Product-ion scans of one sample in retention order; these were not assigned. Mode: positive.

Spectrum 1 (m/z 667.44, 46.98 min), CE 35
productMz = [649.25,648.27,621.46,610.46,607.48,569.57,497.44,496.37,479.39,478.55,411.49,410.34,385.34,280.28];
i = [1000,887,121,114,100,104,548,367,162,202,221,344,143,100];

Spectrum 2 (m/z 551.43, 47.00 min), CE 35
productMz = [533.40,532.78,495.32,429.47,411.35,359.38,345.27,283.27,265.30,223.20,211.20,209.16,197.13,175.10];
i = [1000,138,314,292,264,162,235,143,162,142,130,166,130,158];

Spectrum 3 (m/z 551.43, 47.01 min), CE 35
productMz = [534.38,496.56,468.45,440.40,430.44,412.37,399.56,398.35,386.38,346.38,345.14,268.23,223.42,209.24];
i = [1000,281,106,108,195,114,106,101,89,131,86,106,116,106];

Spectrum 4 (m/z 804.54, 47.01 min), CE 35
productMz = [786.49,785.65,772.49,642.59,641.44,621.42,589.26,548.28,496.36,478.43];
i = [77,55,1000,73,43,43,86,164,64,81];

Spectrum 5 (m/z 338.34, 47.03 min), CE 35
productMz = [322.42,321.28,304.40,303.35,282.36,268.28,254.26,240.33,226.23,212.22,198.12,177.21,163.23,149.17];
i = [221,1000,159,631,65,61,72,69,58,57,60,47,53,72];

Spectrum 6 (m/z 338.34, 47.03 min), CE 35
productMz = [322.16,304.37,303.50,283.31,280.34,269.33,255.37,241.23,240.22,227.24,213.24,199.23,163.17,149.13];
i = [1000,634,71,36,55,48,52,46,32,46,30,32,37,33];

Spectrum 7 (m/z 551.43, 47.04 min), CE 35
productMz = [533.41,495.58,459.36,429.27,411.39,359.32,357.39,345.25,333.34,283.17,265.29,223.26,209.28,175.14];
i = [1000,195,102,295,169,91,92,200,124,100,125,132,96,108];

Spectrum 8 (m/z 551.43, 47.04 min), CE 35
productMz = [534.41,496.50,459.02,430.44,429.54,414.44,412.37,399.55,398.32,363.98,357.24,350.37,346.41,175.01];
i = [1000,312,145,254,162,101,177,129,218,118,121,102,167,159];

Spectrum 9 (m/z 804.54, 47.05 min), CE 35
productMz = [786.15,772.35,708.34,694.72,642.57,641.62,589.52,548.34,496.42,478.36];
i = [104,1000,45,30,112,38,83,116,108,73];

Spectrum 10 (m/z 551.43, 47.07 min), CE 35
productMz = [533.38,495.42,459.37,429.41,411.29,397.33,359.27,345.26,333.28,283.18,223.17,209.26,197.27,175.17];
i = [1000,283,122,348,219,112,176,215,107,157,135,137,116,138];

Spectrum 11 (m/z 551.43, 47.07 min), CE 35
productMz = [534.50,533.44,496.46,495.47,459.52,458.65,430.43,429.57,412.42,398.32,346.43,317.24,265.15,175.11];
i = [1000,163,277,132,155,137,214,117,136,138,190,113,126,124];

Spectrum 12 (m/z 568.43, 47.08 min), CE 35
productMz = [550.39,476.26,458.28,430.41,429.53,338.19,323.30,283.29,209.35,197.20];
i = [79,1000,35,90,64,458,31,33,40,61];

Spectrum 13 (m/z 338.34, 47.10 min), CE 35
productMz = [322.32,321.25,304.46,303.35,282.33,268.29,254.28,240.33,226.24,212.21,184.27,163.22,149.20,135.19];
i = [204,1000,159,657,70,68,71,64,67,57,61,58,64,64];

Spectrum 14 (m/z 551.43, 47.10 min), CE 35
productMz = [533.43,495.32,459.30,453.31,429.41,411.38,397.34,359.38,345.33,333.30,283.17,265.30,223.28,175.20];
i = [1000,281,161,117,303,230,132,177,177,109,137,133,156,136];

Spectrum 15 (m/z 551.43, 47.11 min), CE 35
productMz = [534.58,533.62,496.48,495.37,478.39,430.38,429.43,412.27,398.58,360.40,346.46,265.25,223.26,183.29];
i = [1000,334,366,134,153,318,170,231,171,151,147,119,124,121];

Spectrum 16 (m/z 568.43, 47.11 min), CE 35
productMz = [550.39,476.22,458.33,430.33,429.45,338.18,323.18,209.19,197.26,185.21];
i = [92,1000,41,58,53,446,32,49,46,31];

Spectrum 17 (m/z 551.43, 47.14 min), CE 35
productMz = [533.51,495.31,459.02,429.25,411.32,397.37,359.43,345.25,283.24,265.27,223.25,209.25,197.17,175.18];
i = [1000,399,151,416,246,156,203,270,204,234,158,176,187,187];

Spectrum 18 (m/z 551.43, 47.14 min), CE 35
productMz = [534.38,533.50,496.42,495.35,482.37,458.65,451.38,430.37,429.24,412.34,411.41,399.29,398.41,359.29];
i = [1000,580,379,292,141,146,138,323,177,148,214,171,198,146];

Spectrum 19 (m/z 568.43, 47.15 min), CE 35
productMz = [550.32,549.41,476.24,458.31,430.39,429.29,338.11,209.25,197.25,171.13];
i = [95,35,1000,38,105,48,458,38,49,31];

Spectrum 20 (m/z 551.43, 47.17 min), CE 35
productMz = [533.37,495.46,459.26,453.49,429.35,411.28,397.35,359.39,345.34,283.26,265.20,223.13,209.17,175.24];
i = [1000,278,173,136,390,251,172,139,192,184,166,134,141,156];

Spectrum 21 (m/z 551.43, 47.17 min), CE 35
productMz = [534.44,533.41,496.51,495.67,478.47,468.44,430.35,429.28,412.36,398.29,346.29,318.41,223.21,175.25];
i = [1000,110,212,107,109,102,241,112,224,155,106,102,107,107];

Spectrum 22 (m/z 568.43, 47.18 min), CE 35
productMz = [550.43,476.30,430.31,429.42,338.16,197.22];
i = [87,1000,75,56,404,45];

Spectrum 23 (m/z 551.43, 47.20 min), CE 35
productMz = [533.49,495.30,459.41,429.47,411.32,397.31,359.43,345.37,283.25,265.34,223.35,209.12,197.27,175.16];
i = [1000,374,152,276,308,142,134,230,171,157,159,171,127,150];

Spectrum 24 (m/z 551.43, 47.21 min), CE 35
productMz = [534.37,533.38,496.44,495.57,482.35,454.43,430.34,429.39,414.51,412.44,411.51,398.45,345.28,223.29];
i = [1000,369,188,138,114,120,233,168,112,167,106,187,136,110];

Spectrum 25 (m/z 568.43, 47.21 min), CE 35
productMz = [550.44,476.38,475.77,458.36,430.24,429.37,338.18,323.14,277.24,239.20,223.32,209.21,197.18,185.12];
i = [98,1000,137,49,97,56,549,37,34,34,36,44,52,39];

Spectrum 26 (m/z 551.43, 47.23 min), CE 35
productMz = [533.41,495.32,453.35,429.24,411.32,397.25,359.31,345.37,283.15,265.23,223.31,209.28,197.30,175.15];
i = [1000,272,111,326,229,135,211,234,151,149,132,173,121,133];

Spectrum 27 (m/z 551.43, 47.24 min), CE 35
productMz = [534.49,533.42,496.44,495.50,430.35,429.33,412.43,411.49,399.42,398.35,359.34,345.32,223.31,197.25];
i = [867,1000,332,361,389,271,185,177,183,171,220,239,187,171];

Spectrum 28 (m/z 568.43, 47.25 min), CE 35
productMz = [550.41,549.57,476.31,475.61,458.45,430.30,429.45,338.24,337.31,323.24,239.33,211.18,209.24,197.16];
i = [93,42,1000,87,43,119,69,525,41,34,33,36,39,47];

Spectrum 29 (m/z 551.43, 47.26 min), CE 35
productMz = [533.38,495.56,459.47,429.33,411.44,397.35,359.34,345.36,283.34,265.20,237.17,223.28,197.19,175.15];
i = [1000,288,122,352,228,146,169,244,149,147,116,117,122,154];

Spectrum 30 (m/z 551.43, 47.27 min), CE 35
productMz = [534.54,533.46,496.41,495.39,430.43,429.28,412.41,411.35,398.30,397.35,346.29,237.29,197.22,183.26];
i = [1000,541,284,167,331,253,236,197,247,170,220,157,180,169];

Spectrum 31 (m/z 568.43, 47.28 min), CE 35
productMz = [550.47,535.31,476.23,458.27,430.31,429.39,338.15,239.27,209.22,197.13,187.23];
i = [79,32,1000,39,68,58,478,31,44,39,31];

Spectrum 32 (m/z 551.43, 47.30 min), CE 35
productMz = [533.39,495.31,459.45,429.27,411.38,397.29,359.39,345.21,289.34,283.22,265.25,223.20,209.18,175.22];
i = [1000,316,106,377,266,101,134,189,103,114,153,162,121,161];

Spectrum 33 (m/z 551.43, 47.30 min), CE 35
productMz = [534.40,533.45,496.46,495.39,453.40,430.36,429.40,411.30,399.38,398.40,397.33,359.33,345.34,209.17];
i = [667,1000,200,295,144,145,317,203,186,161,204,167,153,140];

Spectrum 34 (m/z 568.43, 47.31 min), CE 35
productMz = [550.37,476.26,458.22,430.30,429.32,338.26,337.61,209.28,197.23,187.22,185.15,175.20];
i = [91,1000,49,101,52,424,87,42,53,40,32,33];

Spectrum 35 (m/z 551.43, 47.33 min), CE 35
productMz = [533.38,495.34,459.36,429.40,411.43,397.37,359.26,345.26,283.25,265.27,223.26,209.27,197.18,175.19];
i = [1000,354,126,364,283,149,136,259,128,141,166,171,127,161];

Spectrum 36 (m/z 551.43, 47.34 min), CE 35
productMz = [534.45,533.39,496.36,495.31,477.34,453.50,430.37,429.33,412.33,398.37,397.38,360.30,223.16,209.01];
i = [1000,470,256,216,110,195,260,171,200,148,113,112,121,161];

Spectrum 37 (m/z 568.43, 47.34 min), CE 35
productMz = [550.40,549.49,476.18,430.42,429.53,338.22,265.22,209.23,197.15,187.25];
i = [72,30,1000,83,72,513,32,39,51,35];

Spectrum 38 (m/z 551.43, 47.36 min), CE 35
productMz = [533.39,495.33,459.23,429.43,411.34,397.31,359.32,345.25,333.24,265.24,223.29,211.29,197.26,175.18];
i = [1000,329,197,354,296,152,136,234,130,181,168,131,145,161];

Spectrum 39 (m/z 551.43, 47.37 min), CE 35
productMz = [534.42,533.45,496.49,495.40,458.46,444.42,430.41,429.37,412.35,400.35,398.31,360.27,223.42,211.25];
i = [1000,390,278,112,114,125,228,151,206,113,176,117,115,137];

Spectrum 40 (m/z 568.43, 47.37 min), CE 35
productMz = [550.42,549.54,476.33,475.72,458.23,430.33,429.48,338.15,323.29,223.16,209.15,197.31,187.17,185.22];
i = [90,41,1000,148,44,91,78,561,33,31,43,54,32,39];

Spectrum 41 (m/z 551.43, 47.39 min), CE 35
productMz = [533.43,495.47,459.44,429.41,411.34,397.35,359.40,345.32,283.29,267.12,265.24,209.18,197.22,175.26];
i = [1000,268,135,325,222,129,111,220,115,106,130,128,117,163];

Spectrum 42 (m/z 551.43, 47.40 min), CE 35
productMz = [534.53,533.38,496.49,495.43,458.70,452.51,430.37,429.42,412.31,398.41,360.43,345.26,223.19,175.15];
i = [1000,318,260,174,175,136,208,143,168,199,159,136,129,134];

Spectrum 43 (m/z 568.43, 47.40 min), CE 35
productMz = [550.39,549.51,476.27,458.42,430.30,429.39,338.20,277.20,225.28,209.28,197.28,185.18];
i = [73,30,1000,39,94,61,506,35,31,46,54,35];

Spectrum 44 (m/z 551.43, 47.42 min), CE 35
productMz = [533.46,495.41,429.46,411.40,399.40,397.29,359.40,345.30,333.34,321.33,283.15,223.26,209.18,175.11];
i = [1000,367,342,245,134,134,156,260,125,139,151,157,151,166];

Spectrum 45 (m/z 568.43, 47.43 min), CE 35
productMz = [550.37,476.21,458.37,430.35,429.52,338.20,209.16,197.25,185.21];
i = [93,1000,46,87,55,510,35,31,45];

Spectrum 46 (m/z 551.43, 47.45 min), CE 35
productMz = [533.38,495.49,477.40,453.49,429.33,411.38,397.21,359.45,345.40,275.16,223.21,209.24,183.13,175.12];
i = [1000,322,142,142,339,232,139,138,276,131,145,151,136,144];

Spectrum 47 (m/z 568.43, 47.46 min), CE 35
productMz = [550.41,549.57,476.21,458.37,430.39,429.39,338.18,323.30,265.29,209.21,197.20,187.09,185.26];
i = [87,32,1000,44,104,61,475,32,32,41,39,38,35];

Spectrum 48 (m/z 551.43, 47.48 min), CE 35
productMz = [533.38,495.39,459.29,429.44,411.32,397.41,359.42,345.27,283.24,265.23,223.34,209.27,187.28,175.25];
i = [1000,270,142,275,207,144,150,214,142,132,118,151,112,175];

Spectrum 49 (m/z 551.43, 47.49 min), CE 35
productMz = [534.51,533.55,496.32,482.38,430.34,429.30,412.41,399.34,398.41,386.36,346.25,345.36,318.35,209.35];
i = [1000,161,247,106,287,134,103,150,126,102,108,112,96,125];

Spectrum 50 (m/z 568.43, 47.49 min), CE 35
productMz = [550.37,476.26,458.42,430.29,429.27,338.14,209.17,197.14,187.15,184.97];
i = [71,1000,44,103,50,498,35,44,37,38];

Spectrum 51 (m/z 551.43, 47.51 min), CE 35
productMz = [533.48,495.30,429.32,411.28,397.44,359.34,345.39,333.19,319.26,283.27,223.18,209.28,197.20,175.11];
i = [1000,305,411,264,130,162,215,137,118,126,130,158,120,151];

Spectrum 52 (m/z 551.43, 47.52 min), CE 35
productMz = [534.50,533.48,496.36,495.45,430.37,429.38,428.34,412.41,411.29,399.37,398.29,359.24,345.38,175.22];
i = [1000,844,293,261,291,264,160,179,240,162,227,154,205,158];

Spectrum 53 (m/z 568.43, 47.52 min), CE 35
productMz = [550.42,476.22,458.29,430.36,429.49,338.17,323.22,211.24,209.23,197.22,185.17];
i = [69,1000,38,97,70,475,32,30,39,43,34];

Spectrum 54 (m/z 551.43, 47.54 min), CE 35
productMz = [533.44,495.45,477.49,467.29,429.24,411.44,397.48,359.37,349.24,345.18,265.25,223.17,209.17,175.21];
i = [1000,283,107,109,334,204,115,153,107,228,146,137,115,132];

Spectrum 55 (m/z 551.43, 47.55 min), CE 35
productMz = [534.47,533.44,496.47,495.41,457.42,453.37,429.36,411.39,399.37,398.35,397.25,359.30,345.36,223.07];
i = [736,1000,200,322,152,146,267,245,171,181,185,188,181,161];

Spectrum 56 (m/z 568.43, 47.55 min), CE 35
productMz = [550.43,476.21,458.27,430.31,429.42,415.34,338.25,337.49,277.31,209.10,197.18,187.20,185.15];
i = [74,1000,53,88,47,31,427,44,32,51,53,31,34];

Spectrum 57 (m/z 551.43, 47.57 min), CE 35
productMz = [533.37,495.40,477.45,459.22,429.32,411.33,397.34,359.41,345.20,337.33,283.27,267.25,209.25,175.18];
i = [1000,369,147,174,383,271,158,161,297,131,147,134,170,175];

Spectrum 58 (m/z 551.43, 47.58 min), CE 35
productMz = [534.53,533.58,496.39,454.32,430.28,429.33,412.35,411.43,397.35,360.41,346.38,345.32,223.22,175.27];
i = [1000,312,257,123,203,149,104,149,109,145,166,108,106,132];

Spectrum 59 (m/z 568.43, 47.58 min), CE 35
productMz = [550.29,476.25,475.61,458.35,430.42,429.49,338.19,323.37,209.05,197.13];
i = [87,1000,100,33,83,68,544,39,57,60];

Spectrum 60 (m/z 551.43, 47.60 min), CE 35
productMz = [533.44,495.36,453.41,429.24,411.28,397.37,359.38,347.32,345.28,283.31,265.28,223.26,209.20,175.22];
i = [1000,270,131,374,260,132,193,119,202,169,172,137,114,143];

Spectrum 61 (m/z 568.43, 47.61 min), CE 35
productMz = [550.41,476.24,458.17,430.28,429.32,338.10,323.30,277.25,223.22,211.12,209.31,197.10,175.25,173.15];
i = [69,1000,45,91,60,511,40,31,33,31,43,57,31,30];

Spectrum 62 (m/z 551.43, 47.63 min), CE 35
productMz = [533.46,495.33,459.34,429.26,411.44,397.31,359.37,345.39,333.33,283.28,265.28,223.29,209.22,175.18];
i = [1000,295,163,411,186,136,171,230,133,165,155,139,134,148];

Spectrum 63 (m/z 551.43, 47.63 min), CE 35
productMz = [534.38,533.41,496.39,460.34,430.32,429.34,412.39,399.31,398.29,360.44,345.34,223.30,197.20,183.25];
i = [1000,176,268,152,247,150,196,149,167,124,126,132,122,116];

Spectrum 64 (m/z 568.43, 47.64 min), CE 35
productMz = [550.42,476.25,458.47,430.27,429.33,338.16,323.37,225.29,209.23,197.24,185.18];
i = [81,1000,40,98,41,516,32,31,58,41,44];

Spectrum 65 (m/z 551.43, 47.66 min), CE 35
productMz = [533.43,495.33,459.34,429.27,411.27,397.26,359.28,345.30,319.37,283.18,265.25,223.28,209.22,175.20];
i = [1000,306,163,348,292,148,145,272,148,149,191,127,156,170];

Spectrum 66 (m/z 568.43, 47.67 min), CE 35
productMz = [550.44,476.23,458.27,430.32,429.34,338.34,337.72,323.28,209.17,197.28,187.16];
i = [68,1000,46,91,61,374,79,32,41,42,30];

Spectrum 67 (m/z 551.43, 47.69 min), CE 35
productMz = [533.35,495.39,459.41,429.46,411.26,397.34,359.33,349.37,345.27,333.27,283.26,265.19,209.23,175.14];
i = [1000,330,132,251,235,150,154,128,236,123,155,158,152,127];

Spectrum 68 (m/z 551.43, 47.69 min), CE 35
productMz = [534.49,533.37,496.47,468.42,430.46,429.27,412.51,398.31,397.49,360.41,359.34,346.26,333.31,223.20];
i = [1000,124,235,113,188,100,177,101,94,133,95,179,90,115];

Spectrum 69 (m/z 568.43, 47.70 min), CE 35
productMz = [550.38,476.27,458.46,430.31,429.38,338.27,337.64,323.27,237.24,209.18,197.20,187.28];
i = [69,1000,44,97,61,371,99,35,31,37,58,35];

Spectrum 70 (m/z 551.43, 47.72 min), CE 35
productMz = [533.36,495.47,459.52,429.38,411.37,397.33,359.39,345.33,283.18,267.31,265.30,223.26,197.24,175.10];
i = [1000,260,123,301,238,128,119,168,107,113,141,140,99,125];

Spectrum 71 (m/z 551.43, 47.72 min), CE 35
productMz = [534.60,496.48,468.45,452.50,440.32,430.34,429.38,414.35,412.40,399.34,398.30,346.36,223.25,209.18];
i = [1000,364,183,118,165,181,172,139,267,126,235,140,122,132];

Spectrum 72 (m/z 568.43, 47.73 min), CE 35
productMz = [550.40,476.21,458.31,430.26,429.30,338.18,323.27,237.26,209.23,197.24,185.22];
i = [95,1000,42,107,41,526,36,31,37,38,38];

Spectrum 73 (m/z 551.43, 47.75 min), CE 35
productMz = [533.42,495.51,429.37,411.46,397.33,359.35,345.44,283.18,265.17,223.09,211.15,209.14,196.95,175.27];
i = [1000,219,285,204,131,168,173,136,125,142,109,128,106,142];

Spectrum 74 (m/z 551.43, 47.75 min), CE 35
productMz = [534.34,496.53,478.38,454.47,452.39,430.46,429.49,412.33,399.46,398.45,360.30,348.31,345.26,249.25];
i = [1000,364,108,109,138,261,123,204,104,173,129,121,113,102];

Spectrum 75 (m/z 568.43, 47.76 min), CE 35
productMz = [550.46,476.20,458.32,430.39,429.67,338.29,337.30,323.33,223.23,211.25,209.29,197.23,185.19,173.23];
i = [61,1000,39,75,72,492,47,31,33,31,51,51,33,42];

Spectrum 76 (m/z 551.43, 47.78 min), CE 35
productMz = [533.49,495.39,459.55,429.44,411.32,397.40,359.27,345.36,283.26,265.28,223.32,209.16,197.10,175.10];
i = [1000,244,144,294,210,134,146,203,137,136,122,150,132,148];

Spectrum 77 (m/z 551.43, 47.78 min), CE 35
productMz = [534.54,533.78,496.47,468.37,430.46,429.56,412.35,400.39,399.39,398.38,360.22,346.38,175.25,171.08];
i = [1000,202,231,130,210,181,161,138,157,166,159,197,130,123];

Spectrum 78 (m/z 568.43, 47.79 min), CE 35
productMz = [550.43,476.22,458.40,430.37,429.39,338.28,337.68,323.21,209.17,197.27,187.22,185.29];
i = [74,1000,48,75,60,458,85,36,31,37,38,33];

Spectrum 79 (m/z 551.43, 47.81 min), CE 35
productMz = [533.38,495.49,459.43,451.38,429.27,411.35,397.21,359.34,345.35,333.31,265.33,223.19,209.10,175.21];
i = [1000,242,135,106,376,251,140,142,236,123,127,109,132,180];

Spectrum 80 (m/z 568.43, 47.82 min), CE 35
productMz = [550.43,549.67,476.27,458.27,430.42,429.57,338.21,323.24,209.22,197.14];
i = [88,38,1000,46,70,75,466,36,39,48];

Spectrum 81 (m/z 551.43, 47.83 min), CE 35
productMz = [533.38,495.42,459.38,429.37,411.40,397.30,359.28,345.33,283.20,265.26,223.27,209.17,197.14,175.15];
i = [1000,215,147,245,203,149,177,188,153,146,144,148,129,140];

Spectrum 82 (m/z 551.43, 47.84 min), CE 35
productMz = [534.53,533.41,496.41,495.48,454.40,430.40,429.35,412.36,399.32,398.31,357.35,345.51,209.31,175.22];
i = [1000,352,288,173,160,319,195,233,180,200,162,166,159,172];

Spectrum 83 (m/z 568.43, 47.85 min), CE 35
productMz = [550.45,476.24,458.29,430.37,429.59,338.18,209.18,197.24,187.24];
i = [75,1000,49,73,71,492,43,44,32];

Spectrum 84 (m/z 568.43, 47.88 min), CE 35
productMz = [550.45,476.20,458.36,430.34,429.49,338.29,337.62,209.21,197.14,187.28,175.23];
i = [74,1000,38,95,76,456,69,38,35,33,30];

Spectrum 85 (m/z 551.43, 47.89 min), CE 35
productMz = [534.47,533.39,495.47,459.36,429.30,411.45,397.35,359.32,345.24,283.32,265.22,209.20,201.17,175.21];
i = [137,1000,271,174,340,284,128,146,358,209,148,139,137,239];

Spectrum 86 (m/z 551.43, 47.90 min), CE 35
productMz = [534.60,533.96,496.57,495.75,482.31,454.35,430.42,429.65,412.38,398.38,346.36,345.24,284.29,209.11];
i = [1000,467,312,236,179,171,363,189,233,177,153,152,160,150];

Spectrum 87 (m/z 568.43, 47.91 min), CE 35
productMz = [550.55,549.63,476.20,458.43,430.36,429.41,338.18,209.23,197.27,195.20,185.20];
i = [78,31,1000,43,88,59,467,40,44,31,37];

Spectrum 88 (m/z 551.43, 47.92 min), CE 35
productMz = [534.44,533.42,495.41,459.36,453.32,429.43,411.30,397.26,359.32,345.25,283.25,265.35,223.27,209.15];
i = [235,1000,307,244,165,371,336,156,157,449,178,175,179,163];

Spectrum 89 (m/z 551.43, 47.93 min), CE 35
productMz = [534.49,533.55,496.39,495.40,468.49,430.31,429.40,412.40,411.30,399.33,398.35,359.33,346.39,175.11];
i = [1000,508,292,186,194,302,273,258,180,217,186,184,194,160];

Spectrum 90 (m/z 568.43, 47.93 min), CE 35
productMz = [550.50,476.19,458.27,430.33,429.40,338.19,323.21,239.26,223.19,211.24,209.16,197.16];
i = [70,1000,48,114,70,544,41,32,36,32,41,60];

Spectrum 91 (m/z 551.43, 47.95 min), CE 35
productMz = [534.45,533.43,495.36,459.25,429.41,411.32,359.40,345.27,283.25,265.22,223.26,209.17,197.19,175.21];
i = [156,1000,229,257,450,207,154,385,200,152,139,171,143,225];

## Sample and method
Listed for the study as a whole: Physcomitrium patens, blank sample
MS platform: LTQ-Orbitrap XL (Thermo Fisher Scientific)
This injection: organism: Physcomitrium patens; tissue: gametophore; strain: Gransden; treatment: 15N treatment
Project: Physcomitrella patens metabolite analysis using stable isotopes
